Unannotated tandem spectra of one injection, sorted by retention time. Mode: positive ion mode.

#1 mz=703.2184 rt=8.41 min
164.1965;28%
207.0174;27%
208.9891;25%
223.0435;33%
225.0399;33%
266.9829;62%
281.0406;53%
284.9931;41%
298.0762;34%
299.0511;34%
355.0595;98%
356.0689;39%
357.0574;55%
371.0964;100%
372.0888;36%
429.0829;63%
430.0847;40%
445.1143;38%

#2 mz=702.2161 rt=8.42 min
147.0419;19%
223.0484;44%
266.9902;26%
281.0396;40%
284.9992;22%
297.0715;33%
355.0605;40%
356.0637;18%
357.0634;22%
359.0195;25%
371.0927;100%
372.0931;36%
373.0880;32%
429.0816;43%
430.0928;15%
431.0808;15%
445.1144;70%
446.1134;30%

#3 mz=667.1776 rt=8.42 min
147.0427;29%
149.0204;23%
207.0156;20%
209.0055;18%
221.0679;30%
239.0766;33%
266.9899;31%
281.0434;33%
300.0592;19%
311.2836;23%
341.0091;23%
355.0631;40%
359.0170;28%
360.0168;29%
361.0214;21%
429.0859;100%
430.0795;30%
431.0792;40%

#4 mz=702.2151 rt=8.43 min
223.0480;58%
225.0301;18%
281.0345;22%
282.0370;16%
284.9942;24%
297.0647;24%
299.0514;24%
341.0100;21%
355.0612;47%
356.0591;23%
359.0176;15%
371.0933;100%
372.0929;61%
429.0830;51%
431.0787;23%
445.1138;59%
446.1174;44%
447.1144;15%

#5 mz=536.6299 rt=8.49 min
80.9174;68%
106.9377;55%
113.0318;54%
123.0918;56%
166.9937;58%
191.1645;55%
207.0837;69%
221.1415;58%
223.0482;80%
271.0960;100%
274.0898;55%
288.1258;58%
332.0929;59%
409.2221;70%
457.2476;62%
457.3963;70%
517.4557;72%
518.7788;68%

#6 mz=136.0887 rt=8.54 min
95.0163;11%
107.0350;12%
121.0615;10%
136.0885;100%

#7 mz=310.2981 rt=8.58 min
80.9155;35%
83.0568;89%
95.0569;69%
109.0759;32%
123.0175;77%
135.0932;37%
139.0856;31%
140.8798;50%
149.0766;53%
169.0284;53%
181.0613;100%
183.0426;65%
192.0026;32%
252.0753;34%
255.1216;31%
268.2927;48%
275.2619;67%
281.0880;41%

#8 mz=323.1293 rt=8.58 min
95.0226;11%
140.9971;11%
142.1000;11%
151.0857;11%
177.1477;10%
184.1853;11%
210.0672;10%
263.1175;12%
263.1507;12%
263.8542;11%
265.0874;16%
303.2969;20%
321.1167;11%
321.1536;33%
321.1927;18%
321.2216;18%
321.3054;23%
323.1324;100%

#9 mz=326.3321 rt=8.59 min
97.0341;2%
109.0782;3%
121.0370;3%
123.0128;5%
125.1072;3%
139.1202;3%
142.1449;3%
151.0567;3%
171.0833;2%
179.0855;3%
205.0659;2%
205.1039;3%
212.1052;3%
284.3223;4%
309.1545;3%
324.1336;4%
324.6991;3%
326.3323;100%

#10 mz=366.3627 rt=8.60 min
82.9156;12%
93.0405;7%
121.0627;7%
123.0150;10%
137.0371;9%
137.0740;11%
165.0288;7%
181.0690;7%
205.1797;8%
223.0754;7%
235.2282;9%
254.8589;8%
284.2871;52%
285.2924;11%
286.2960;8%
290.0603;8%
305.0758;8%
366.3640;100%

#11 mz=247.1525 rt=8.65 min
80.9162;5%
124.0613;100%
125.0654;10%
148.0637;7%
165.0921;4%
189.0963;3%
206.1197;8%
247.1510;20%

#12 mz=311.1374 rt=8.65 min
90.9494;26%
97.0693;29%
123.0185;43%
135.0533;31%
140.1232;32%
140.8778;26%
165.0674;27%
177.1430;27%
180.2235;27%
183.0474;28%
233.1098;26%
253.1238;28%
275.2614;39%
293.2911;26%
309.1174;34%
309.1600;29%
309.1967;31%
311.1341;100%

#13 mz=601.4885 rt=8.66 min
118.9464;12%
124.0628;25%
178.9800;65%
179.9796;28%
204.9914;11%
222.0816;13%
250.0748;14%
265.0856;13%
299.0832;13%
335.1410;14%
343.1527;12%
386.9789;12%
403.1322;14%
571.3698;12%
597.2908;12%
599.3594;17%
599.4486;25%
601.4826;100%

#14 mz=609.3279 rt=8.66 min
97.0358;51%
157.0037;58%
163.1272;53%
179.0464;50%
179.0803;51%
181.1001;86%
197.0614;100%
205.1028;51%
208.0241;50%
253.0936;56%
257.1104;54%
265.1756;50%
311.0755;56%
355.0688;51%
412.1481;54%
443.2279;58%
606.3770;69%
607.2319;60%

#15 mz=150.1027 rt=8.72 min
82.9134;14%
122.0670;8%
135.0782;4%
141.0514;7%
150.1054;100%

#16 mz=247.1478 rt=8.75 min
80.9169;4%
124.0611;100%
125.0637;10%
148.0648;6%
165.0939;3%
206.1181;3%
247.1511;16%

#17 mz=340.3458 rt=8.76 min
81.0383;7%
83.0543;12%
95.0548;4%
97.0704;6%
100.0464;11%
109.0739;7%
114.0620;8%
121.0775;6%
128.0804;5%
137.1095;5%
142.0998;5%
163.1313;4%
195.1597;5%
303.2941;8%
321.3032;31%
322.3150;9%
338.3328;100%
340.3492;26%

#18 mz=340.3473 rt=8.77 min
83.0535;9%
88.0461;3%
97.0745;9%
100.0458;7%
107.0563;5%
111.0522;4%
111.0915;5%
114.0647;10%
128.0799;6%
135.0942;7%
154.1399;3%
198.1692;5%
303.2999;4%
304.2996;5%
321.3064;23%
322.3059;15%
338.3324;100%
340.3477;58%

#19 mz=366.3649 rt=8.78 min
80.9164;31%
85.0703;8%
95.0538;11%
98.0362;9%
109.0697;14%
121.0400;10%
149.0733;8%
156.1147;7%
181.0687;8%
198.8501;10%
220.8958;8%
237.2013;7%
254.2313;7%
289.2929;7%
295.1361;9%
324.3094;8%
349.3409;23%
366.3650;100%

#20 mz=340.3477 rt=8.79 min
81.0374;2%
83.0533;6%
85.0360;2%
86.0285;3%
93.0397;2%
95.0564;3%
97.0705;4%
111.0892;2%
121.0738;4%
123.0885;2%
125.0688;2%
135.0934;3%
205.1746;2%
254.2280;2%
321.3025;8%
322.3073;4%
338.3326;44%
340.3480;100%

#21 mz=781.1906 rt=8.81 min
109.0719;17%
153.0327;17%
171.0476;14%
179.0866;18%
193.1088;17%
218.9005;19%
251.1105;15%
282.0381;15%
303.1057;14%
323.1461;15%
334.2312;14%
361.2792;14%
530.3948;14%
596.5236;20%
617.5097;15%
778.5693;23%
779.5026;15%
781.1875;100%

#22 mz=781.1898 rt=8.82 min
90.9496;11%
184.0535;11%
212.0158;5%
269.0637;6%
272.0114;6%
311.1043;5%
373.1030;6%
408.1975;7%
423.1539;6%
451.1858;6%
533.3867;5%
541.0722;5%
577.1987;6%
614.9738;5%
741.6501;6%
777.4081;7%
778.4666;5%
781.1890;100%

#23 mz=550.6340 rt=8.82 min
89.0303;1%
99.0528;1%
155.1562;1%
163.0561;2%
181.0634;1%
211.0753;2%
242.8326;1%
263.0829;1%
267.1061;1%
298.3354;12%
299.3373;2%
347.1026;1%
385.1591;1%
395.2330;1%
421.3136;1%
426.8796;2%
508.1172;1%
550.6277;100%

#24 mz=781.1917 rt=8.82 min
178.9798;10%
184.8697;6%
194.9791;9%
205.0302;5%
210.1039;4%
235.1136;5%
281.0396;7%
284.7987;7%
295.1779;4%
335.2089;6%
356.0512;5%
372.0902;4%
446.1181;4%
778.7731;4%
779.3211;5%
779.4172;6%
779.4753;6%
781.1945;100%

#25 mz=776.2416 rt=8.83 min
85.0717;42%
187.1308;32%
223.0466;64%
266.9816;43%
270.0081;36%
281.0557;33%
299.0529;67%
301.0493;37%
355.0611;100%
356.0543;59%
371.0965;54%
372.1021;45%
403.3124;39%
503.1158;34%
563.5103;36%
601.7062;30%
694.9185;31%
773.6209;58%

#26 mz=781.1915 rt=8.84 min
167.0341;3%
178.9837;3%
209.0668;1%
223.0476;2%
253.0869;2%
283.0514;2%
299.0493;5%
300.0586;2%
341.0189;1%
357.0556;2%
371.0921;4%
372.0907;4%
373.0788;3%
446.1185;2%
777.5945;2%
779.4257;3%
779.5042;1%
781.1891;100%

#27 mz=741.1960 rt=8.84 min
147.0441;44%
149.0183;34%
156.9659;27%
221.0707;64%
239.0810;33%
265.0040;23%
266.9839;26%
281.0399;100%
299.0466;95%
300.0515;34%
301.0478;40%
326.9542;31%
344.9678;22%
415.0273;34%
429.0865;49%
430.0909;44%
503.1097;84%
504.1134;27%

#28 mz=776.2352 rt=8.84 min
149.0231;33%
207.0181;25%
223.0508;39%
225.0273;32%
266.9898;39%
281.0393;39%
297.0723;27%
299.0506;43%
355.0596;71%
356.0627;37%
357.0610;41%
371.0930;90%
372.0919;49%
373.0880;26%
416.0319;26%
429.0823;49%
445.1227;100%
503.1027;37%

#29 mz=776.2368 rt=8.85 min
207.0145;16%
223.0486;33%
225.0253;18%
266.9845;39%
281.0412;48%
283.0366;22%
284.9938;25%
297.0660;19%
299.0508;33%
341.0043;24%
355.0586;60%
356.0583;16%
371.0927;100%
372.0893;45%
373.0915;21%
429.0822;20%
445.1139;31%
503.1064;18%

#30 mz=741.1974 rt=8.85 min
147.0416;40%
148.0449;18%
149.0228;36%
239.0805;22%
281.0383;42%
282.0414;35%
299.0493;100%
300.0491;20%
301.0479;37%
341.0071;26%
355.0649;39%
415.0337;30%
429.0817;37%
430.0868;31%
431.0795;15%
503.1019;44%
504.1073;38%
505.1044;16%

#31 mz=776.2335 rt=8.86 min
195.0826;28%
207.0147;25%
221.0676;23%
223.0455;64%
266.9837;25%
281.0349;35%
284.9986;38%
297.0654;31%
298.0723;24%
341.0059;25%
343.0084;26%
355.0623;90%
371.0940;100%
372.0936;89%
429.0824;26%
431.0829;28%
445.1162;67%
503.1067;59%

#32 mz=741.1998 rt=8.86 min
147.0444;63%
149.0209;54%
221.0640;29%
239.0855;23%
266.9864;28%
281.0341;100%
282.0366;25%
299.0502;78%
300.0486;29%
326.9578;27%
341.0079;41%
355.0590;65%
359.0166;47%
417.0230;27%
430.0818;30%
431.0932;26%
503.1016;70%
504.1010;43%

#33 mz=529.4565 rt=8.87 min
82.9125;8%
123.0187;15%
158.0823;8%
190.8830;38%
194.1047;9%
195.0264;9%
218.8890;9%
237.0972;12%
243.1147;8%
298.1350;9%
302.1094;11%
305.1191;9%
360.7700;14%
413.0256;9%
438.2173;10%
526.4064;9%
527.4490;16%
529.4555;100%

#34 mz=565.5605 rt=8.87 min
90.9447;12%
123.0195;16%
140.9935;11%
180.0553;12%
189.0786;12%
267.2571;13%
281.2993;12%
282.2657;100%
283.2690;35%
284.2727;18%
299.2892;17%
309.3146;11%
310.2996;75%
311.3027;20%
373.1142;12%
503.4034;13%
563.5983;14%
565.5637;61%

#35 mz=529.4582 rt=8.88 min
115.0490;11%
190.8887;15%
213.0960;12%
247.0326;12%
269.0881;16%
293.0896;12%
311.1386;12%
329.1663;12%
366.9048;11%
369.1415;12%
403.2093;11%
428.0529;10%
450.0979;12%
489.3824;11%
527.2144;26%
527.2845;15%
527.4346;26%
529.4519;100%

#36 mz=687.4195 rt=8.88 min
175.0120;11%
180.0947;13%
182.0688;11%
223.7768;12%
253.0900;17%
279.0733;13%
295.1426;13%
309.1890;12%
379.1572;15%
383.1579;33%
445.2377;13%
495.2643;11%
562.3840;13%
684.6302;15%
685.3437;27%
685.4406;40%
685.6191;17%
687.4102;100%

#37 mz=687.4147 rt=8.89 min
99.0128;5%
161.0748;4%
261.9495;5%
323.1263;5%
330.1499;6%
337.1740;6%
407.2885;9%
418.9878;5%
440.4131;4%
519.6166;6%
539.2900;6%
684.4132;5%
685.3010;6%
685.3601;14%
685.4396;16%
685.5425;6%
685.6409;6%
687.4149;100%

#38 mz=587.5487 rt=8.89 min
82.9157;8%
123.0155;9%
123.0588;10%
139.0150;7%
162.8858;8%
164.9936;9%
179.0496;11%
214.1226;7%
233.0978;7%
281.0839;7%
283.1021;8%
349.1945;7%
411.1468;7%
421.9195;9%
445.2852;13%
512.3398;9%
544.9631;9%
587.5458;100%

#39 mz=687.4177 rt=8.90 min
137.0325;5%
152.9789;4%
173.1332;4%
207.0810;3%
214.1397;6%
225.0851;4%
292.0688;3%
352.8782;3%
385.1722;5%
407.2930;9%
441.2706;3%
497.4480;5%
522.0688;4%
643.9836;3%
684.5977;5%
685.4401;16%
685.5688;7%
687.4192;100%

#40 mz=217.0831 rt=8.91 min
80.9159;46%
90.9458;100%
133.9098;46%
198.1361;49%

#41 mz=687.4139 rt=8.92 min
81.0022;8%
137.0400;8%
178.9854;8%
180.0855;14%
195.0830;11%
237.1012;7%
284.8047;7%
295.1712;7%
315.0670;8%
360.7471;9%
365.1491;7%
389.2727;8%
407.3090;11%
430.1023;7%
485.2174;8%
613.5237;8%
685.4382;23%
687.4183;100%

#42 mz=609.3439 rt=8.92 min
123.0176;8%
184.8651;8%
188.9051;9%
221.2134;9%
259.1361;8%
291.1477;8%
297.1207;8%
313.1510;8%
317.1290;16%
325.3149;9%
353.1574;8%
385.6575;9%
441.1544;14%
528.9222;8%
606.4232;12%
607.3257;24%
607.3847;10%
609.3437;100%

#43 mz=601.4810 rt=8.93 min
82.9131;13%
132.9905;13%
158.9457;17%
178.9814;83%
179.9839;22%
180.9610;20%
180.9830;17%
181.9621;19%
194.9772;65%
195.0814;12%
196.9931;24%
212.9878;24%
249.0645;16%
254.1300;15%
367.1693;14%
492.2857;13%
599.2945;14%
601.4862;100%

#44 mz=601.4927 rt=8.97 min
137.0369;10%
164.9637;43%
165.9614;11%
178.9816;52%
180.9626;11%
194.9748;34%
196.9535;9%
196.9931;12%
198.1716;9%
212.9906;16%
228.9858;12%
263.0685;9%
265.1314;9%
266.8391;9%
297.1140;11%
599.3021;13%
599.5396;11%
601.4877;100%

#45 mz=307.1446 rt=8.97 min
80.9173;82%
82.9127;11%
103.9554;10%
113.0304;11%
123.0133;11%
124.0601;10%
125.0041;16%
140.8799;17%
163.0607;12%
182.0751;11%
206.9882;16%
236.8619;10%
238.0880;11%
251.0692;10%
277.1746;10%
305.0690;17%
305.1462;100%
305.1980;10%

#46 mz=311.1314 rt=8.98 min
80.9181;30%
82.9140;53%
83.0552;51%
85.0699;29%
121.0735;33%
123.0145;77%
153.0298;37%
165.0701;28%
171.0959;31%
181.1409;37%
207.1131;34%
209.0629;45%
211.0932;28%
237.0910;50%
251.1132;39%
280.0790;29%
309.1192;100%
309.1638;55%

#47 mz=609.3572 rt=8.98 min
123.0204;100%
150.0426;55%
197.0693;69%
208.8794;70%
225.1014;62%
244.9654;62%
256.1873;82%
279.1115;59%
281.1268;93%
332.9930;56%
335.1262;59%
355.1254;58%
365.8082;69%
394.9141;65%
538.6309;83%
606.3947;69%
607.2798;73%
607.4990;72%

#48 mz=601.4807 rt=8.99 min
123.0150;18%
137.0337;21%
164.9626;31%
165.9640;20%
178.9804;100%
179.9826;17%
180.9606;39%
194.9737;47%
196.9524;24%
196.9908;19%
226.9330;23%
251.1087;17%
279.1616;17%
316.0448;15%
436.2796;19%
599.2552;17%
599.5020;28%
601.4831;81%

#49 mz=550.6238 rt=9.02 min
80.9150;1%
170.1046;1%
205.0385;1%
233.0646;1%
298.3350;7%
299.3424;1%
300.3372;1%
329.1235;1%
337.1028;1%
367.2112;1%
381.0479;1%
381.1920;1%
508.9435;1%
547.3596;1%
548.3369;1%
548.3934;1%
548.6023;1%
550.6275;100%

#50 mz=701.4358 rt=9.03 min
123.0141;7%
133.9585;5%
216.9025;9%
223.0766;9%
249.0903;8%
255.1135;5%
266.9906;7%
310.8204;7%
361.0407;6%
361.7734;6%
364.7753;7%
383.1974;7%
471.1928;7%
536.6938;5%
699.3889;10%
699.4437;5%
699.5499;10%
701.4345;100%

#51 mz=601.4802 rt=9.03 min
164.9627;13%
178.9814;68%
179.9875;10%
180.9612;24%
180.9776;24%
184.8682;9%
194.9755;18%
195.9790;11%
196.9680;14%
196.9931;17%
198.9699;8%
210.9722;14%
228.9875;9%
281.0966;11%
329.1544;9%
599.3105;10%
599.3431;9%
601.4854;100%

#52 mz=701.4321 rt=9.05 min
80.9165;5%
123.0584;4%
137.1118;4%
237.1350;5%
251.0733;5%
277.1205;4%
385.1704;5%
391.1752;5%
422.2148;4%
429.0714;5%
445.1024;4%
467.2618;5%
490.1414;5%
583.0035;4%
697.4518;5%
699.2570;5%
699.3084;4%
701.4339;100%

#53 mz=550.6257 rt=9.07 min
161.1154;1%
200.0021;1%
209.0293;1%
216.9048;1%
237.0946;1%
283.1057;1%
292.2231;1%
296.3148;1%
298.3354;8%
299.3361;2%
307.1418;1%
323.1312;1%
337.1200;1%
374.1923;1%
503.4296;1%
510.9978;1%
548.3337;1%
550.6269;100%

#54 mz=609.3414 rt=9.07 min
97.0354;5%
175.0869;5%
190.8875;10%
206.8758;7%
209.0586;5%
219.0770;5%
239.1075;6%
267.1357;6%
294.1267;7%
334.1932;7%
354.0820;6%
365.1700;5%
501.6905;8%
505.3786;6%
607.2280;5%
607.3137;16%
607.3919;10%
609.3409;100%

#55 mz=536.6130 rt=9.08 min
99.0900;5%
177.0666;5%
199.8948;5%
261.1469;7%
263.1154;6%
281.0953;7%
282.2659;6%
284.3220;7%
311.1456;5%
360.8620;5%
368.9973;6%
407.1828;5%
409.2189;6%
422.9488;6%
424.2134;5%
471.7739;5%
533.2397;6%
536.6102;100%

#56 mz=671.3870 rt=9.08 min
107.9375;3%
123.0201;4%
191.0672;3%
237.0946;4%
269.0601;3%
325.1118;4%
339.2174;4%
385.1647;3%
405.1653;3%
477.2704;3%
507.4155;8%
541.4827;3%
617.4030;3%
648.4554;4%
669.3420;7%
669.5259;17%
669.5991;6%
671.3850;100%

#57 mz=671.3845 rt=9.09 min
80.9158;6%
181.1379;3%
239.1081;3%
250.1735;3%
291.1044;3%
293.0275;4%
321.1407;3%
339.2223;3%
343.9696;3%
504.9213;3%
507.4149;3%
508.4221;3%
653.4734;3%
653.5831;3%
669.3502;8%
669.4744;5%
669.5327;11%
671.3851;100%

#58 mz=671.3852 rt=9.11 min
132.9629;16%
180.9438;10%
194.9690;11%
209.0572;9%
210.0631;11%
252.1090;10%
280.1878;10%
329.1615;13%
339.2173;18%
343.1613;10%
369.2111;10%
380.2307;9%
421.3262;9%
437.2488;12%
595.3101;9%
669.3309;18%
669.5287;39%
671.3848;100%

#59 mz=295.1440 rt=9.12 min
80.9183;27%
122.0475;12%
123.0142;31%
167.0098;12%
179.0424;16%
179.0835;22%
181.0722;11%
193.1032;11%
207.1244;14%
226.9375;29%
227.0093;10%
235.1153;13%
239.0643;14%
248.1478;12%
277.1253;14%
279.2192;10%
293.1888;10%
295.1417;100%

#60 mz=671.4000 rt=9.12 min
83.0549;37%
85.0691;35%
132.9592;33%
137.0326;40%
137.0725;38%
251.1094;34%
277.1250;71%
289.1293;34%
308.9325;46%
339.2168;45%
383.2004;39%
440.3397;34%
507.4080;97%
508.4140;49%
613.5547;53%
668.3447;47%
669.2786;34%
669.5161;100%

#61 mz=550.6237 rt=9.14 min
80.9145;1%
113.0680;1%
116.9659;1%
137.1077;1%
224.0327;1%
249.0955;1%
251.1139;1%
296.3217;2%
298.3347;8%
299.3391;3%
339.9937;1%
345.1324;1%
394.9529;1%
481.2567;1%
547.3919;1%
548.2838;1%
548.4562;1%
550.6270;100%

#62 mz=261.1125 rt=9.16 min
82.0036;8%
123.0516;7%
123.0759;5%
132.9650;3%
138.0289;3%
141.1014;4%
191.1055;5%
192.0122;5%
194.0452;8%
195.1163;3%
202.0942;4%
203.0119;5%
205.0387;4%
232.9658;5%
259.0934;6%
261.1146;100%

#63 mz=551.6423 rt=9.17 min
107.0205;9%
123.0167;9%
128.9262;11%
143.0232;10%
244.0624;9%
249.0153;8%
259.2340;10%
281.1429;13%
296.1042;9%
297.3179;11%
298.3353;100%
299.3396;30%
348.1574;10%
351.1494;9%
365.1174;9%
401.2166;9%
549.2633;9%
549.3408;10%

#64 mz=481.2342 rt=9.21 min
123.0152;69%
124.0644;35%
164.0589;33%
173.0047;38%
177.0660;32%
181.0569;44%
191.1269;32%
205.0638;36%
293.1220;54%
316.0709;32%
339.1248;35%
363.1723;32%
369.2759;30%
404.2079;36%
415.1093;34%
478.3389;40%
479.2130;40%
479.2549;100%

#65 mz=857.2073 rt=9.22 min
123.0166;11%
137.0354;8%
155.0849;9%
237.0922;10%
255.1078;14%
309.1180;9%
344.9685;13%
367.1655;11%
384.1630;11%
409.1784;9%
449.2610;10%
517.4973;10%
557.4828;9%
847.5500;14%
855.2072;100%
855.3918;9%
855.6700;14%
857.2008;55%

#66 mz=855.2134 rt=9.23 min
82.9164;11%
181.0617;8%
273.0584;7%
281.1226;11%
283.1109;7%
342.1437;7%
356.0510;10%
357.0645;14%
369.7791;8%
413.2140;7%
451.2493;7%
468.2558;7%
689.7557;7%
723.8798;8%
808.4499;8%
853.4665;14%
853.5733;10%
855.2186;100%

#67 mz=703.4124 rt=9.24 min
193.0668;10%
217.0261;9%
254.1340;10%
323.1343;7%
371.1664;11%
383.1421;9%
483.2254;7%
517.2610;7%
551.3198;7%
645.3674;10%
647.3351;9%
663.4427;8%
671.3844;72%
672.3876;21%
673.3845;13%
701.4185;17%
701.5045;12%
703.4167;100%

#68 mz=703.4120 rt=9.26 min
189.0272;13%
197.9120;11%
223.0801;11%
226.9307;13%
251.1018;11%
259.9290;11%
286.0089;11%
315.1837;11%
329.1460;14%
645.3605;18%
659.4894;13%
671.3818;88%
672.3860;22%
673.3899;12%
701.3716;22%
701.4242;12%
701.5775;22%
703.4130;100%

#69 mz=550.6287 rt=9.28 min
80.9165;1%
93.0004;1%
145.9671;1%
165.0354;1%
184.8702;1%
198.1324;1%
267.1033;1%
296.3219;2%
298.3344;8%
299.3344;2%
327.1295;1%
343.1314;1%
344.9459;1%
354.2719;1%
458.2743;1%
493.2753;1%
548.3040;1%
550.6266;100%

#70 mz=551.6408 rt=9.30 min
191.0158;6%
207.1188;6%
223.0424;8%
251.1156;5%
277.1247;7%
296.3275;7%
297.9553;6%
298.3333;100%
299.3398;6%
381.0068;5%
383.1630;7%
393.2177;6%
463.2192;8%
493.2782;8%
519.2504;7%
548.6167;6%
549.3353;7%
549.3936;6%

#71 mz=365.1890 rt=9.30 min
83.0283;41%
90.9461;67%
109.0402;47%
126.9561;45%
149.1082;40%
160.9923;42%
196.8453;42%
198.8469;44%
212.0824;47%
237.0876;41%
239.0883;56%
287.1410;42%
300.0998;46%
305.1201;42%
307.0304;40%
307.1747;53%
363.1357;92%
363.1671;100%

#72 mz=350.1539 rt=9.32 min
95.0180;87%
122.9560;60%
158.9403;89%
191.0696;65%
195.0985;100%
211.0614;73%
230.1267;57%
234.1040;59%
273.1061;62%
277.0850;62%
281.1232;60%
283.0705;60%
287.2225;63%
291.0123;81%
291.1494;100%
293.1302;81%
331.1874;68%
348.2839;62%

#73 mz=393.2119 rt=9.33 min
80.9163;11%
83.0534;11%
107.9395;16%
158.9382;10%
169.0253;11%
192.1325;10%
193.0632;10%
221.1304;12%
223.0779;13%
232.0798;15%
265.0857;11%
278.1296;11%
333.1606;16%
335.1378;15%
356.9894;14%
391.1646;13%
391.2012;26%
393.2105;100%

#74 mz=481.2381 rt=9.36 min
101.8849;20%
110.0357;27%
124.0229;27%
151.0912;28%
162.9757;21%
163.0517;24%
181.0685;26%
183.0494;23%
253.0988;24%
277.2037;20%
279.1428;26%
293.1212;29%
309.1110;21%
423.1940;20%
443.4461;24%
479.2213;72%
479.2568;32%
481.2341;100%

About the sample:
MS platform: maXis
This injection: run type: standard
Title: 20200205 FecalKit LCMS Evaluation
MassIVE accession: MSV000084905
